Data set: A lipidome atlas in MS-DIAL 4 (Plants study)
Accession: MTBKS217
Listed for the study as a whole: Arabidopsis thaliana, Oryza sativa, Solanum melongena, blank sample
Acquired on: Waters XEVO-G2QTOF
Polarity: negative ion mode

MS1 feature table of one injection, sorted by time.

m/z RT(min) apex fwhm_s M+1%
693.4557 6.94 6.3e2 11 -
1053.7765 6.94 3.4e2 2 60
697.4760 6.95 3.8e2 3 -
1037.7972 6.95 3.2e2 2 -
148.0533 6.95 3.1e2 9 -
902.7315 6.95 3.0e2 3 -
1143.8134 6.95 2.8e2 2 -
939.5238 6.95 2.4e2 6 -
696.4711 6.95 4.9e2 3 -
1063.8045 6.96 5.5e2 3 -
110.0367 6.96 4.5e2 2 -
231.9309 6.96 3.1e2 3 -
1078.7759 6.96 3.1e2 3 -
766.6961 6.96 6.6e2 7 -
1051.7645 6.96 4.5e2 5 -
693.4628 6.97 5.3e2 2 -
485.2840 6.97 3.5e2 4 -
938.5510 6.98 4.5e2 3 -
672.4712 6.98 4.5e2 3 -
137.0342 6.98 4.0e2 3 -
925.6145 6.98 3.8e2 3 -
255.8263 6.98 3.3e2 3 -
950.6838 6.98 2.8e2 6 -
322.7138 6.98 2.4e2 4 -
320.7211 6.98 2.4e2 2 -
106.0413 7.00 4.5e2 5 -
1444.9316 7.00 3.0e2 4 -
783.6866 7.00 2.9e2 4 -
257.8165 7.00 2.6e2 2 -
159.9766 7.01 8.1e2 4 -
1061.8221 7.01 6.2e2 3 -
219.8455 7.01 3.3e2 6 -
110.0380 7.01 3.1e2 3 -
1087.8120 7.01 2.7e2 2 -
937.5299 7.01 5.2e2 3 -
112.9997 7.01 2.5e2 9 -
901.7220 7.02 6.5e2 3 -
101.9337 7.02 5.3e2 5 -
971.7525 7.02 4.2e2 4 69
1047.8122 7.02 2.5e2 5 -
1446.9647 7.02 5.3e2 11 -
561.5209 7.02 4.5e2 5 -
884.7102 7.02 4.4e2 3 -
255.8226 7.02 3.4e2 3 -
1449.9536 7.02 2.6e2 2 -
180.8395 7.03 6.8e2 5 -
1422.9497 7.03 6.5e2 6 47
1449.9787 7.03 4.1e2 4 -
673.4814 7.03 3.1e2 4 -
160.9750 7.03 3.1e2 3 -
107.0252 7.03 2.8e2 1 -
257.8241 7.03 2.7e2 2 -
101.9365 7.03 4.0e2 6 -
700.6298 7.03 3.6e2 3 -
231.9289 7.03 3.0e2 5 -
125.0336 7.04 3.2e2 2 -
951.5207 7.04 2.8e2 3 -
903.6944 7.06 5.2e2 7 -
142.8847 7.06 4.8e2 6 -
902.7132 7.06 4.3e2 4 -
931.7004 7.06 3.3e2 5 -
197.8108 7.06 5.1e2 4 -
187.9445 7.06 4.6e2 10 -
1470.9463 7.06 2.7e2 10 52
1421.9463 7.07 5.5e2 9 -
970.7530 7.07 4.9e2 8 85
937.5418 7.08 4.1e2 3 -
148.0505 7.08 3.4e2 10 -
938.5270 7.08 2.9e2 5 -
1086.8322 7.08 2.6e2 4 -
645.5524 7.09 4.1e2 5 -
322.7197 7.09 3.5e2 8 -
944.7358 7.09 2.7e2 7 -
257.8208 7.09 2.6e2 5 -
1469.9417 7.09 2.4e2 9 -
493.5032 7.10 5.3e2 5 -
199.8072 7.10 3.3e2 4 -
187.9385 7.10 3.2e2 3 -
1087.8243 7.10 2.8e2 5 -
793.6066 7.11 3.3e2 6 -
142.8822 7.12 3.2e2 12 -
197.8069 7.13 5.3e2 3 -
1035.8055 7.13 4.9e2 4 -
1449.9586 7.13 4.7e2 5 -
1443.9368 7.13 2.9e2 13 -
150.0654 7.13 2.5e2 5 -
734.3747 7.14 3.5e2 6 -
144.9241 7.14 3.4e2 17 -
1027.7632 7.14 7.6e2 4 -
659.5585 7.14 5.1e2 4 45
231.9281 7.14 3.9e2 4 -
641.5153 7.14 3.6e2 4 -
136.0528 7.14 3.5e2 12 -
1423.9630 7.14 2.5e2 3 -
1054.7753 7.15 3.7e2 6 -
932.7193 7.15 3.6e2 5 -
669.5640 7.15 3.6e2 4 -
699.4916 7.15 3.6e2 6 -
908.7023 7.15 2.8e2 6 -
485.2800 7.15 2.4e2 8 -
1029.7535 7.16 4.7e2 5 -
932.7271 7.16 4.3e2 4 -
1054.7894 7.16 3.8e2 6 -
144.9211 7.16 2.9e2 7 -
144.8778 7.16 2.8e2 5 -
1035.8226 7.17 5.3e2 4 80
643.5475 7.17 4.9e2 5 -
696.4748 7.17 4.4e2 8 -
951.5206 7.17 2.9e2 4 -
905.6977 7.18 7.5e2 5 -
1055.7772 7.19 3.1e2 5 -
906.7123 7.20 5.5e2 6 67
693.4603 7.20 4.4e2 5 58
1065.8201 7.20 3.3e2 4 -
136.0491 7.20 3.2e2 5 -
680.5596 7.21 6.5e2 4 54
967.7465 7.21 2.8e2 6 -
673.4867 7.22 2.8e2 6 -
1064.8209 7.23 7.2e2 5 -
197.8116 7.23 5.0e2 6 -
124.0549 7.23 4.9e2 4 -
985.7628 7.23 2.5e2 4 -
219.8429 7.23 3.9e2 4 -
939.5356 7.23 2.9e2 6 -
160.9777 7.23 2.8e2 9 -
150.0694 7.25 3.0e2 4 -
113.0000 7.25 2.9e2 2 -
1449.9764 7.26 4.1e2 2 -
1052.7952 7.26 2.8e2 5 -
1445.9284 7.26 6.2e2 2 58
159.9778 7.26 5.4e2 8 -
939.5461 7.26 2.7e2 2 -
137.0093 7.26 2.7e2 7 -
221.8409 7.26 2.5e2 2 -
733.5086 7.27 6.5e2 2 -
693.4521 7.27 4.8e2 3 -
231.9331 7.27 4.4e2 6 -
1053.7840 7.27 2.8e2 2 -
589.5463 7.28 7.4e2 4 -
1447.9777 7.28 6.5e2 6 68
984.7637 7.28 3.2e2 3 -
199.8035 7.28 2.8e2 2 -
1423.9666 7.28 6.9e2 5 61
1064.8222 7.29 5.0e2 2 -
672.4745 7.29 4.1e2 3 -
110.0386 7.29 2.7e2 4 -
106.0410 7.30 4.2e2 6 -
951.5251 7.30 3.5e2 5 -
651.5457 7.30 3.0e2 3 -
130.0428 7.31 5.1e2 4 -
123.0560 7.31 4.3e2 5 -
124.0505 7.31 4.2e2 18 -
624.5217 7.31 2.7e2 3 -
226.9011 7.32 3.4e2 4 -
101.9340 7.33 6.3e2 6 -
748.5304 7.33 4.2e2 4 -
1424.9687 7.33 3.8e2 4 47
124.0543 7.33 3.4e2 5 -
1088.8425 7.33 3.4e2 4 -
201.9606 7.33 2.6e2 2 -
694.4543 7.34 3.5e2 6 -
915.7401 7.34 7.2e2 4 -
142.8832 7.34 3.3e2 5 -
148.0513 7.34 3.1e2 4 -
152.0451 7.34 2.5e2 8 -
187.9411 7.35 3.4e2 7 -
1089.8174 7.35 3.0e2 5 -
1445.9730 7.35 2.9e2 5 -
984.7762 7.35 2.7e2 4 -
1090.8377 7.35 2.5e2 6 -
650.5412 7.35 6.2e2 9 -
1423.9776 7.35 4.4e2 4 -
187.9434 7.35 3.7e2 5 -
933.7223 7.35 3.6e2 3 -
257.8218 7.35 3.3e2 6 -
958.7284 7.35 3.0e2 6 65
905.7225 7.35 2.8e2 4 -
231.9328 7.36 5.3e2 3 -
162.8952 7.36 3.0e2 8 -
200.8587 7.37 2.5e2 3 -
1449.9792 7.37 7.5e2 5 69
916.7489 7.37 5.1e2 4 -
623.5205 7.37 4.2e2 3 -
937.5383 7.38 5.6e2 3 -
911.7278 7.38 4.4e2 2 -
195.8125 7.38 4.0e2 6 -
123.0552 7.38 3.2e2 3 -
951.5272 7.39 5.6e2 4 -
1088.8649 7.39 5.0e2 4 -
696.4716 7.39 4.4e2 11 -
493.4964 7.39 3.3e2 3 -
1449.9662 7.40 6.0e2 3 -
576.5461 7.40 5.1e2 2 -
226.8992 7.40 2.4e2 2 -
673.4871 7.40 4.1e2 3 -
697.4772 7.40 4.0e2 10 -
257.8180 7.40 3.1e2 2 -
219.8483 7.40 3.0e2 8 -
670.4584 7.40 2.8e2 7 -
255.8224 7.41 5.1e2 3 -
671.5754 7.41 4.6e2 3 57
1448.9644 7.41 4.5e2 7 -
1445.9666 7.41 3.4e2 4 -
127.0509 7.41 4.0e2 5 -
748.5238 7.41 3.5e2 2 61
150.0691 7.41 3.0e2 2 -
672.4637 7.42 4.0e2 2 -
553.5156 7.42 3.9e2 2 -
1029.7774 7.42 3.4e2 3 -
121.0414 7.42 2.8e2 5 -
123.0607 7.42 2.5e2 3 -
562.5299 7.43 3.7e2 6 -
1040.8158 7.43 5.7e2 3 -
672.4740 7.43 4.8e2 7 -
1451.0047 7.43 4.1e2 3 -
101.9359 7.43 4.1e2 3 -
219.8450 7.43 3.6e2 3 -
1423.9569 7.43 3.4e2 2 -
245.9501 7.43 3.3e2 4 -
110.0373 7.43 2.9e2 5 -
199.8089 7.43 2.6e2 4 -
1088.8336 7.44 2.6e2 3 -
1040.8005 7.44 6.6e2 3 -
952.5222 7.44 3.7e2 2 -
699.4963 7.44 2.9e2 3 -
197.8094 7.44 6.2e2 11 -
144.8837 7.44 5.9e2 5 -
911.7321 7.44 4.8e2 4 -
106.0407 7.44 4.7e2 5 -
734.4753 7.45 2.7e2 2 -
561.5229 7.45 4.9e2 3 -
673.5835 7.45 4.4e2 2 -
195.8090 7.45 3.5e2 4 -
130.0443 7.45 3.4e2 2 -
144.9233 7.46 6.3e2 1 -
134.0377 7.46 3.6e2 3 -
102.9317 7.46 3.5e2 2 -
693.4526 7.46 5.8e2 14 -
930.7511 7.47 5.4e2 4 55
929.7513 7.47 4.8e2 5 -
561.5334 7.47 3.7e2 2 -
315.8382 7.47 2.4e2 1 -
257.8250 7.47 2.4e2 3 -
148.0518 7.48 5.0e2 2 -
136.0524 7.48 4.3e2 1 -
932.7117 7.48 3.4e2 4 -
101.9344 7.48 4.5e2 5 -
357.8832 7.49 2.5e2 3 -
199.8063 7.49 2.5e2 1 -
124.0509 7.49 5.7e2 5 -
142.8823 7.49 4.4e2 8 -
187.9410 7.49 4.1e2 6 -
958.7198 7.49 3.2e2 3 -
1113.8684 7.49 3.1e2 2 78
123.0572 7.50 3.9e2 4 -
931.7282 7.50 3.6e2 2 -
670.4512 7.50 3.4e2 4 -
106.0440 7.50 3.1e2 3 -
160.9760 7.50 3.0e2 2 -
952.5149 7.50 2.5e2 2 -
146.9662 7.50 3.1e2 2 -
694.4523 7.50 2.6e2 3 -
696.4782 7.51 4.9e2 5 -
113.0006 7.51 3.5e2 2 -
943.7568 7.51 3.9e2 3 -
673.4853 7.51 2.9e2 2 -
1055.7852 7.52 4.7e2 2 -
1056.8051 7.52 4.2e2 2 -
1399.9647 7.52 3.4e2 2 -
102.9358 7.52 3.8e2 2 -
116.9306 7.52 3.1e2 1 -
932.7371 7.52 2.4e2 2 -
1067.8304 7.53 4.8e2 1 -
933.7181 7.53 3.4e2 3 -
156.8957 7.53 2.7e2 2 -
673.5918 7.53 6.9e2 1 49
255.8243 7.53 4.3e2 2 -
1055.7998 7.54 5.1e2 3 -
576.5437 7.54 3.3e2 3 -
929.7530 7.54 3.3e2 3 -
1082.8379 7.54 3.0e2 1 -
1449.9888 7.54 2.8e2 3 -
231.9302 7.55 3.2e2 3 -
1058.8049 7.55 2.4e2 3 -
697.4836 7.55 5.8e2 14 -
110.0398 7.55 2.6e2 2 -
943.7687 7.55 7.5e2 3 -
322.7179 7.56 2.9e2 3 -
960.7343 7.56 2.4e2 3 -
955.7646 7.57 6.8e2 6 64
951.5162 7.57 5.2e2 2 -
187.9445 7.57 3.6e2 10 -
1447.9767 7.57 3.6e2 5 -
627.5808 7.57 3.0e2 3 -
124.0525 7.58 5.7e2 10 -
106.0454 7.58 3.2e2 4 -
576.5537 7.58 3.1e2 5 -
221.8474 7.58 2.8e2 4 -
604.5717 7.58 2.6e2 5 -
257.8185 7.59 4.8e2 5 -
144.9221 7.59 3.6e2 6 -
664.5547 7.59 3.1e2 5 -
575.5430 7.60 4.8e2 5 -
936.7330 7.60 3.6e2 6 -
761.5425 7.60 3.5e2 6 -
507.5180 7.61 8.0e2 7 -
106.0407 7.61 4.0e2 8 -
162.8940 7.61 2.8e2 4 -
1448.9883 7.61 2.7e2 3 -
257.8232 7.63 3.5e2 5 -
226.8995 7.63 3.2e2 4 -
933.7350 7.64 5.8e2 7 68
960.7603 7.64 4.6e2 4 -
137.0108 7.65 3.0e2 9 -
137.0348 7.65 3.4e2 6 -
123.0588 7.65 3.1e2 8 -
986.7802 7.66 2.5e2 3 -
1091.8605 7.67 5.7e2 5 -
694.4474 7.67 3.5e2 2 -
933.7210 7.68 4.4e2 3 -
1095.8561 7.68 2.8e2 5 107
697.4778 7.68 6.8e2 3 24
219.8471 7.68 3.7e2 6 -
956.7618 7.68 3.7e2 3 -
134.0365 7.68 3.1e2 2 -
699.4934 7.68 3.1e2 2 -
693.4556 7.69 6.3e2 8 -
924.7373 7.69 3.8e2 8 -
1091.8468 7.69 4.4e2 2 -
219.8446 7.69 4.4e2 5 -
1449.9628 7.69 3.6e2 3 -
245.9475 7.69 3.6e2 3 -
144.9256 7.69 3.2e2 2 -
231.9309 7.69 4.0e2 1 -
156.8949 7.69 2.8e2 3 -
697.4914 7.70 7.1e2 5 -
669.4526 7.70 7.9e2 18 -
255.8242 7.70 4.0e2 7 -
144.8873 7.70 2.6e2 3 -
725.4933 7.70 2.5e2 4 -
938.5296 7.71 6.4e2 2 -
951.5114 7.71 3.5e2 4 71
106.0383 7.71 3.7e2 2 -
255.8195 7.71 2.8e2 3 -
139.0521 7.71 2.7e2 1 -
106.0431 7.72 4.0e2 3 -
201.9593 7.72 2.9e2 1 -
144.9237 7.72 2.7e2 1 -
954.5253 7.72 2.5e2 2 -
125.0346 7.72 2.4e2 2 -
101.9338 7.73 5.0e2 2 -
1116.8968 7.73 2.8e2 3 -
615.5754 7.74 8.0e2 1 -
670.4465 7.74 3.9e2 3 -
106.0419 7.75 5.0e2 7 -
127.0505 7.75 4.4e2 2 -
195.8178 7.75 4.0e2 1 -
939.5420 7.75 2.9e2 3 -
1069.8381 7.75 2.8e2 4 -
575.5486 7.75 4.1e2 2 -
142.8841 7.76 3.9e2 4 -
142.8816 7.76 4.6e2 2 -
195.8142 7.76 3.8e2 2 -
987.7615 7.76 3.8e2 2 -
136.0515 7.77 4.2e2 3 -
960.7462 7.77 4.6e2 4 -
146.9663 7.77 4.5e2 2 -
255.8243 7.77 3.7e2 6 -
113.0009 7.77 2.7e2 1 -
670.4595 7.78 4.3e2 4 -
162.8910 7.78 2.8e2 2 -
1115.8956 7.78 5.8e2 2 -
204.9418 7.78 2.8e2 2 -
972.7715 7.79 2.9e2 2 -
134.0390 7.79 3.6e2 2 -
697.4663 7.79 3.1e2 2 -
601.5471 7.79 4.0e2 1 -
101.9311 7.79 3.3e2 2 -
986.7740 7.79 3.3e2 4 -
377.2833 7.79 3.3e2 3 -
589.5658 7.80 3.1e2 4 -
146.9641 7.80 2.8e2 2 -
693.4515 7.81 5.5e2 4 -
102.9334 7.81 3.9e2 3 -
962.7452 7.81 2.4e2 2 -
944.7578 7.81 7.8e2 2 21
957.7885 7.81 7.4e2 3 -
959.7545 7.81 6.6e2 4 -
144.8789 7.81 4.5e2 3 -
971.7873 7.82 5.6e2 2 -
943.7644 7.82 5.2e2 4 -
107.0214 7.82 3.3e2 2 -
938.7715 7.82 2.8e2 3 -
231.9370 7.82 2.7e2 2 -
615.5858 7.82 3.4e2 3 40
958.7712 7.82 6.5e2 3 -
601.5582 7.82 4.0e2 3 -
615.5738 7.83 6.0e2 2 -
257.8241 7.83 4.7e2 1 -
951.5199 7.83 5.3e2 2 -
